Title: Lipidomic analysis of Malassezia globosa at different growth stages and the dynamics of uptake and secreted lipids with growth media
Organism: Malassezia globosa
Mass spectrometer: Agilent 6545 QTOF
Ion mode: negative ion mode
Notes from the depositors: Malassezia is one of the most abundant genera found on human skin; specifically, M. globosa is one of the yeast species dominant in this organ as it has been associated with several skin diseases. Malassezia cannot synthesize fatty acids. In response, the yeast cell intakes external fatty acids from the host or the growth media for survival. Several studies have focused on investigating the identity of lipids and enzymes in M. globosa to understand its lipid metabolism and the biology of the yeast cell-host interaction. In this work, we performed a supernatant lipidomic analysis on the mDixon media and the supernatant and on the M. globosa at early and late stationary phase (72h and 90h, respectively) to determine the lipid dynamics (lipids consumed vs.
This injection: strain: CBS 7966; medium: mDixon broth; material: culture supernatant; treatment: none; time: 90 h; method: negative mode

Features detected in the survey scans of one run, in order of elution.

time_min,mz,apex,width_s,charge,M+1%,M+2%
21.16,1761.412,1.2e3,5,1,82,73
21.16,1759.407,9.7e2,4,-,-,-
21.17,1453.335,2.0e3,5,1,133,-
21.17,1570.329,1.8e3,6,1,60,43
21.17,157.014,1.3e3,15,-,-,-
21.17,218.032,9.8e2,9,-,-,-
21.18,429.304,1.5e3,12,-,-,-
21.18,1567.329,1.3e3,6,-,-,-
21.19,294.182,9.4e2,17,-,-,-
21.19,224.030,9.4e2,5,-,-,-
21.21,102.005,1.5e3,6,-,-,-
21.21,118.996,1.2e3,6,-,-,-
21.22,460.315,2.3e3,22,-,-,-
21.22,756.627,1.4e3,5,-,-,-
21.22,218.928,1.7e3,4,-,-,-
21.22,175.874,1.2e3,9,-,-,-
21.23,531.318,2.0e3,21,-,-,-
21.23,532.320,1.2e3,6,-,-,-
21.23,174.007,1.4e3,8,-,-,-
21.24,204.017,1.5e3,3,-,-,-
21.24,142.925,1.2e3,4,-,-,-
21.25,248.971,1.3e3,2,-,-,-
21.25,415.320,1.7e3,23,-,-,-
21.25,529.322,1.0e3,4,-,-,-
21.26,133.010,2.2e3,2,-,-,-
21.27,104.997,1.7e3,12,-,-,-
21.27,335.013,1.0e3,5,-,-,-
21.28,461.331,1.2e3,4,-,-,-
21.28,162.006,1.2e3,4,-,-,-
21.29,557.369,1.2e3,4,-,-,-
21.31,248.971,1.0e3,8,-,-,-
21.32,205.053,1.2e3,6,-,-,-
21.33,145.049,1.4e3,2,-,-,-
21.33,190.019,1.2e3,8,-,-,-
21.33,161.004,9.4e2,10,-,-,-
21.33,418.325,1.7e3,5,-,-,-
21.33,783.565,1.2e3,8,-,-,-
21.35,291.051,2.3e3,5,-,-,-
21.35,415.315,1.4e3,3,-,-,-
21.35,274.059,1.2e3,4,-,-,-
21.35,114.005,1.0e3,7,-,-,-
21.35,165.041,2.4e3,5,-,-,-
21.35,458.314,1.8e3,5,-,-,-
21.35,416.326,1.8e3,8,-,-,-
21.35,428.272,1.6e3,3,-,-,-
21.35,275.057,1.1e3,9,-,-,-
21.35,487.360,1.1e3,2,-,-,-
21.35,313.218,9.8e2,5,-,-,-
21.36,223.028,2.6e3,4,-,-,-
21.36,456.303,2.5e3,4,-,-,-
21.36,233.009,2.3e3,7,-,-,-
21.36,415.320,2.0e3,6,-,-,-
21.36,313.079,1.8e3,6,-,-,-
21.36,461.328,1.4e3,5,-,-,-
21.36,1455.336,1.3e3,3,-,-,-
21.36,399.312,1.1e3,6,-,-,-
21.36,339.328,1.1e3,7,-,-,-
21.36,460.333,9.7e2,3,-,-,-
21.36,239.060,2.4e3,5,-,-,-
21.36,115.002,2.2e3,4,-,-,-
21.36,105.017,2.2e3,7,-,-,-
21.36,527.449,1.8e3,3,1,47,-
21.36,509.318,1.1e3,5,-,-,-
21.37,187.003,2.5e3,11,-,-,-
21.37,453.291,1.6e3,14,1,39,-
21.37,272.985,1.2e3,2,-,-,-
21.37,371.067,1.2e3,3,-,-,-
21.37,218.053,2.3e3,7,-,-,-
21.37,186.007,2.0e3,10,-,-,-
21.37,232.012,1.9e3,6,-,-,-
21.37,659.401,1.1e3,3,-,-,-
21.37,1453.336,1.0e3,4,-,-,-
21.37,165.001,9.9e2,6,-,-,-
21.37,202.999,9.7e2,12,-,-,-
21.38,144.052,1.5e3,7,-,-,-
21.38,501.361,1.4e3,5,-,-,-
21.38,290.055,1.4e3,6,-,-,-
21.38,566.383,1.4e3,5,1,49,-
21.38,431.300,1.1e3,4,-,-,-
21.38,769.623,1.3e3,5,1,49,-
21.38,260.008,1.2e3,5,-,-,-
21.38,558.314,1.1e3,2,-,-,-
21.38,487.367,9.4e2,2,-,-,-
21.39,191.000,1.7e3,5,-,-,-
21.39,413.309,1.4e3,5,-,-,-
21.40,415.309,1.9e3,3,-,-,-
21.40,157.015,1.2e3,8,-,-,-
21.40,813.601,1.1e3,10,-,-,-
21.41,202.002,1.1e3,5,-,-,-
21.43,128.999,1.4e3,8,-,-,-
21.46,309.175,1.1e3,14,-,-,-
21.48,128.001,1.4e3,4,-,-,-
21.50,326.189,1.3e3,12,-,-,-
21.50,177.001,1.0e3,4,-,-,-
21.51,174.007,1.8e3,1,-,-,-
21.53,218.032,9.8e2,7,-,-,-
21.54,157.014,1.0e3,5,-,-,-
21.55,543.318,1.2e3,9,-,-,-
21.56,203.016,1.2e3,4,-,-,-
21.58,104.001,1.2e3,15,-,-,-
21.60,132.868,9.8e2,11,-,-,-
21.62,1672.398,1.1e3,4,1,113,76
21.63,235.025,1.2e3,3,-,-,-
21.63,559.319,9.4e2,25,-,-,-
21.64,192.015,9.6e2,3,-,-,-
21.65,297.154,1.1e3,5,-,-,-
21.66,149.006,9.4e2,11,-,-,-
21.67,415.318,1.9e3,27,-,-,-
21.67,248.961,1.2e3,4,-,-,-
21.68,113.003,1.5e3,5,-,-,-
21.68,1836.430,1.1e3,5,1,88,-
21.69,223.029,2.6e3,5,-,-,-
21.69,191.016,1.3e3,7,-,-,-
21.69,1833.433,9.6e2,4,-,-,-
21.71,118.997,1.4e3,6,-,-,-
21.71,1834.433,9.9e2,5,1,116,-
21.72,313.079,1.7e3,6,-,-,-
21.74,513.329,1.1e3,11,-,-,-
21.76,162.007,1.4e3,6,-,-,-
21.76,501.308,1.2e3,7,-,-,-
21.77,102.005,1.8e3,2,-,-,-
21.77,116.929,1.6e3,13,-,-,-
21.78,399.312,9.4e2,9,-,-,-
21.78,371.067,9.5e2,7,-,-,-
21.80,134.895,1.7e3,2,-,-,-
21.80,462.313,1.4e3,10,-,-,-
21.80,1645.348,1.4e3,5,1,64,-
21.80,825.630,1.3e3,25,-,-,-
21.81,297.048,1.7e3,8,-,-,-
21.82,1527.355,2.1e3,4,1,146,-
21.82,1641.348,1.5e3,5,1,136,-
21.82,284.268,1.0e3,11,-,-,-
21.82,461.331,1.1e3,16,-,-,-
21.85,265.149,1.4e3,9,-,-,-
21.86,132.013,1.6e3,2,-,-,-
21.86,147.009,1.4e3,17,-,-,-
21.86,218.928,1.3e3,3,-,-,-
21.87,104.997,1.9e3,6,-,-,-
21.87,415.322,1.6e3,7,-,-,-
21.88,429.304,1.3e3,22,-,-,-
21.89,531.318,1.8e3,30,-,-,-
21.89,843.749,9.9e2,4,-,-,-
21.91,175.874,9.5e2,14,-,-,-
21.91,490.317,1.4e3,7,-,-,-
21.91,428.307,1.1e3,4,-,-,-
21.92,725.645,9.8e2,4,-,-,-
21.93,143.901,1.9e3,9,-,-,-
21.93,157.014,1.4e3,7,-,-,-
21.94,501.311,9.6e2,6,-,-,-
21.94,309.175,9.4e2,9,-,-,-
21.94,202.019,1.1e3,2,-,-,-
21.95,755.625,1.8e3,29,1,66,-
21.97,532.319,1.1e3,15,1,46,-
21.98,530.321,1.7e3,30,-,-,-
21.98,204.018,1.4e3,11,-,-,-
21.98,257.937,1.2e3,6,-,-,-
21.98,542.320,1.1e3,12,-,-,-
21.99,326.188,1.7e3,3,-,-,-
21.99,118.996,1.3e3,5,-,-,-
22.01,207.010,1.1e3,12,-,-,-
22.03,201.056,9.6e2,6,-,-,-
22.04,415.320,2.2e3,10,-,-,-
22.04,769.622,1.2e3,10,-,-,-
22.04,462.330,9.7e2,3,-,-,-
22.04,487.365,1.7e3,2,-,-,-
22.04,191.000,1.6e3,5,-,-,-
22.05,500.365,1.7e3,5,-,-,-
22.05,305.048,1.2e3,10,-,-,-
22.05,453.290,2.2e3,8,1,38,-
22.05,275.056,1.9e3,6,-,-,-
22.05,418.326,1.9e3,7,-,-,-
22.05,444.322,1.6e3,9,-,-,-
22.05,529.464,1.5e3,4,-,-,-
22.05,399.313,1.4e3,6,-,-,-
22.05,255.234,1.2e3,19,-,-,-
22.05,225.027,1.1e3,4,-,-,-
22.05,224.029,1.0e3,5,-,-,-
22.06,313.079,2.2e3,7,-,-,-
22.06,1527.357,1.7e3,5,1,113,-
22.06,487.363,1.4e3,6,-,-,-
22.06,289.059,1.2e3,3,-,-,-
22.06,260.008,1.1e3,5,-,-,-
22.06,314.080,1.0e3,6,-,-,-
22.06,265.052,9.5e2,5,-,-,-
22.07,104.021,2.2e3,4,-,-,-
22.07,509.318,2.0e3,5,-,-,-
22.07,431.301,1.5e3,6,-,-,-
22.07,713.622,1.2e3,5,1,48,-
22.07,399.294,9.9e2,5,-,-,-
22.07,232.012,2.3e3,6,-,-,-
22.07,371.067,2.1e3,4,-,-,-
22.07,416.326,2.0e3,7,-,-,-
22.07,145.049,1.8e3,10,-,-,-
22.07,607.462,1.4e3,5,-,-,-
22.07,313.219,1.3e3,6,-,-,-
22.07,112.007,1.2e3,4,-,-,-
22.07,274.060,1.1e3,8,-,-,-
22.07,134.865,1.1e3,12,-,-,-
22.07,414.311,1.0e3,13,-,-,-
22.08,527.449,2.6e3,6,1,40,-
22.08,261.004,1.9e3,5,-,-,-
22.08,190.004,1.0e3,4,-,-,-
22.08,1455.337,1.1e3,5,-,-,-
22.08,165.001,9.4e2,13,-,-,-
22.09,233.009,2.4e3,9,-,-,-
22.09,186.007,2.4e3,7,-,-,-
22.09,472.317,2.4e3,12,-,-,-
22.09,105.017,1.9e3,10,-,-,-
22.09,413.310,1.8e3,7,-,-,-
22.09,764.605,1.0e3,6,-,-,-
22.09,304.051,9.5e2,5,-,-,-
22.09,218.053,2.5e3,7,-,-,-
22.10,461.330,1.8e3,8,-,-,-
22.10,309.175,1.1e3,2,-,-,-
22.10,502.366,1.0e3,5,-,-,-
22.10,412.312,9.4e2,11,-,-,-
22.11,203.000,1.3e3,6,-,-,-
22.11,114.005,1.2e3,6,-,-,-
22.11,471.333,9.7e2,9,-,-,-
22.12,115.001,1.5e3,3,-,-,-
22.14,246.066,9.9e2,3,-,-,-
22.17,415.314,1.8e3,3,-,-,-
22.17,240.062,9.9e2,10,-,-,-
22.18,309.174,1.2e3,4,-,-,-
22.19,102.006,1.3e3,2,-,-,-
22.19,1908.449,1.0e3,3,1,84,-
22.19,487.357,1.4e3,6,-,-,-
22.20,144.052,1.4e3,6,-,-,-
22.21,231.015,1.0e3,8,-,-,-
22.21,203.000,9.9e2,3,-,-,-
22.23,146.012,1.3e3,7,-,-,-
22.26,156.013,1.2e3,6,-,-,-
22.27,556.373,9.9e2,8,-,-,-
22.28,543.317,1.4e3,13,1,53,58
22.29,265.149,1.5e3,3,-,-,-
22.30,321.213,9.5e2,8,-,-,-
22.31,561.329,9.7e2,22,-,-,-
22.32,490.321,1.0e3,7,-,-,-
22.34,235.023,9.8e2,5,-,-,-
22.35,284.269,1.1e3,8,-,-,-
22.35,415.313,1.7e3,11,-,-,-
22.35,448.317,1.2e3,10,-,-,-
22.35,234.026,1.0e3,14,-,-,-
22.37,128.999,1.4e3,4,-,-,-
22.38,399.313,1.0e3,5,-,-,-
22.38,134.894,1.8e3,2,-,-,-
22.38,218.031,9.5e2,11,-,-,-
22.39,1601.373,2.1e3,6,1,123,-
22.39,487.353,1.8e3,2,-,-,-
22.39,312.173,1.0e3,25,-,-,-
22.40,1715.368,1.5e3,5,1,161,-
22.41,371.067,1.1e3,6,-,-,-
22.42,542.320,9.5e2,23,-,-,-
22.43,415.314,1.5e3,1,-,-,-
22.44,297.048,2.1e3,7,-,-,-
22.47,104.997,2.1e3,10,-,-,-
22.47,104.001,9.7e2,5,-,-,-
22.48,415.308,2.0e3,5,-,-,-
22.48,118.000,1.1e3,4,-,-,-
22.48,461.331,9.6e2,7,-,-,-
22.49,516.324,2.1e3,14,-,-,-
22.50,143.901,2.1e3,29,-,-,-
22.51,163.004,1.3e3,7,-,-,-
22.51,297.153,9.7e2,13,-,-,-
22.52,172.830,1.0e3,4,-,-,-
22.52,472.386,1.0e3,6,-,-,-
22.53,133.010,1.5e3,5,-,-,-
22.53,146.012,9.5e2,12,-,-,-
22.53,557.369,1.2e3,13,-,-,-
22.55,415.316,2.0e3,17,-,-,-
22.55,747.620,1.2e3,4,-,-,-
22.56,444.354,1.0e3,1,-,-,-
22.57,825.630,1.7e3,9,-,-,-
22.58,559.324,1.1e3,6,-,-,-
22.58,530.321,1.3e3,26,-,-,-
22.58,490.317,1.2e3,17,-,-,-
22.58,559.313,1.1e3,7,-,-,-
22.59,157.013,1.5e3,10,-,-,-
22.59,462.313,1.5e3,14,-,-,-
22.60,415.308,1.8e3,4,-,-,-
22.60,255.233,1.1e3,4,-,-,-
22.60,340.203,1.2e3,2,-,-,-
22.60,458.317,9.9e2,15,-,-,-
22.62,709.649,9.9e2,22,-,-,-
22.63,501.309,1.1e3,6,-,-,-
22.64,542.321,9.6e2,6,-,-,-
22.65,558.317,1.3e3,1,-,-,-
22.65,203.016,1.5e3,13,-,-,-
22.65,128.001,1.3e3,8,-,-,-
22.65,207.010,9.6e2,7,-,-,-
22.66,414.327,1.3e3,5,-,-,-
22.67,149.009,1.4e3,8,-,-,-
22.67,231.014,1.1e3,5,-,-,-
22.68,460.332,1.7e3,3,-,-,-
22.68,224.029,1.3e3,5,-,-,-
22.68,145.049,2.4e3,7,-,-,-
22.68,509.317,2.3e3,7,-,-,-
22.68,113.003,1.7e3,4,-,-,-
22.68,444.322,1.6e3,10,-,-,-
22.68,431.301,1.5e3,8,-,-,-
22.68,502.364,1.4e3,6,1,47,-
22.68,813.602,1.3e3,10,-,-,-
22.69,416.325,2.3e3,10,-,-,-
22.69,415.308,2.1e3,5,-,-,-
22.69,314.080,1.4e3,3,-,-,-
22.69,527.449,1.9e3,9,-,-,-
22.69,275.056,1.9e3,6,-,-,-
22.69,1819.435,1.0e3,5,1,147,-
22.69,220.053,9.4e2,7,-,-,-
22.70,453.290,2.3e3,8,1,44,-
22.70,500.366,2.2e3,7,-,-,-
22.70,144.052,1.8e3,7,-,-,-
22.70,114.005,1.5e3,5,-,-,-
22.70,764.603,1.2e3,4,-,-,-
22.70,311.297,1.0e3,3,-,-,-
22.70,299.203,1.0e3,6,-,-,-
22.70,543.442,9.6e2,4,-,-,-
22.70,177.001,9.6e2,12,-,-,-
22.70,173.061,9.5e2,5,-,-,-
22.70,191.001,2.4e3,5,-,-,-
22.70,607.461,1.6e3,4,-,-,-
22.70,1601.374,1.5e3,5,1,121,-
22.70,165.001,1.2e3,6,-,-,-
22.70,202.019,1.1e3,19,-,-,-
22.70,1531.351,9.9e2,5,-,-,-
22.71,529.464,2.3e3,5,-,-,-
22.71,232.012,1.8e3,10,-,-,-
22.71,399.294,1.3e3,3,-,-,-
22.71,200.059,1.2e3,2,-,-,-
22.71,297.245,1.1e3,3,-,-,-
22.71,289.059,1.0e3,5,-,-,-
22.71,115.002,2.5e3,4,-,-,-
22.71,446.320,1.9e3,9,-,-,-
22.71,713.622,1.6e3,4,-,-,-
22.71,305.048,1.5e3,5,-,-,-
22.71,264.055,1.4e3,3,-,-,-
22.71,414.312,1.2e3,10,-,-,-
22.71,112.006,1.2e3,5,-,-,-
22.71,217.054,1.2e3,6,-,-,-
22.71,265.052,1.1e3,9,-,-,-
22.72,105.017,2.5e3,10,-,-,-
22.72,487.363,2.4e3,8,-,-,-
22.72,399.313,1.5e3,9,-,-,-
22.72,755.533,1.0e3,25,-,-,-
22.72,298.048,1.0e3,7,-,-,-
22.72,272.984,1.0e3,6,-,-,-
22.72,713.578,9.6e2,7,-,-,-
22.73,371.067,2.1e3,6,-,-,-
22.73,313.219,1.4e3,3,-,-,-
22.73,261.004,1.4e3,10,-,-,-
22.73,203.000,1.2e3,13,-,-,-
22.73,260.007,1.1e3,11,-,-,-
22.73,247.061,1.1e3,8,-,-,-
22.73,369.303,9.6e2,5,-,-,-
22.73,452.296,2.3e3,8,-,-,-
22.73,186.007,2.3e3,11,-,-,-
22.74,104.021,2.1e3,7,-,-,-
22.74,242.176,1.1e3,5,-,-,-
22.74,383.317,1.0e3,6,-,-,-
22.74,418.326,1.9e3,10,-,-,-
22.74,157.011,1.1e3,4,-,-,-
22.75,233.009,2.5e3,14,-,-,-
22.75,415.324,1.9e3,3,-,-,-
22.75,429.304,1.4e3,6,-,-,-
22.75,304.052,1.1e3,9,-,-,-
22.75,413.310,2.1e3,9,-,-,-
22.75,448.317,1.2e3,11,-,-,-
22.75,412.312,1.1e3,12,-,-,-
22.75,471.334,1.1e3,7,-,-,-
22.76,201.055,1.1e3,9,-,-,-
22.76,461.330,2.2e3,10,-,-,-
22.76,528.452,1.1e3,8,-,-,-
22.76,339.328,9.6e2,7,-,-,-
22.77,415.315,2.1e3,7,-,-,-
22.77,995.879,1.6e3,5,1,69,-
22.77,460.334,1.3e3,6,-,-,-
22.77,136.891,1.2e3,8,-,-,-
22.78,205.053,1.9e3,10,-,-,-
22.79,274.060,1.2e3,3,-,-,-
22.79,1036.994,1.0e3,10,-,-,-
22.80,769.622,1.6e3,7,1,60,-
22.81,134.894,1.6e3,10,-,-,-
22.81,132.013,1.6e3,3,-,-,-
22.81,559.315,1.1e3,10,-,-,-
22.81,490.317,1.1e3,9,-,-,-
22.82,156.014,1.2e3,11,-,-,-
22.82,573.310,9.6e2,4,-,-,-
22.83,265.149,1.3e3,3,-,-,-
22.84,312.173,1.0e3,2,-,-,-
22.86,207.011,1.3e3,1,-,-,-
22.86,146.899,9.7e2,2,-,-,-
22.88,261.004,9.9e2,5,-,-,-
22.88,157.014,1.2e3,3,-,-,-
22.89,415.308,2.0e3,3,-,-,-
22.89,118.900,9.5e2,3,-,-,-
22.90,560.332,1.0e3,2,-,-,-
22.92,162.007,9.5e2,27,-,-,-
22.93,1681.390,1.3e3,4,-,-,-
22.93,309.174,1.0e3,2,-,-,-
22.93,572.312,9.8e2,4,-,-,-
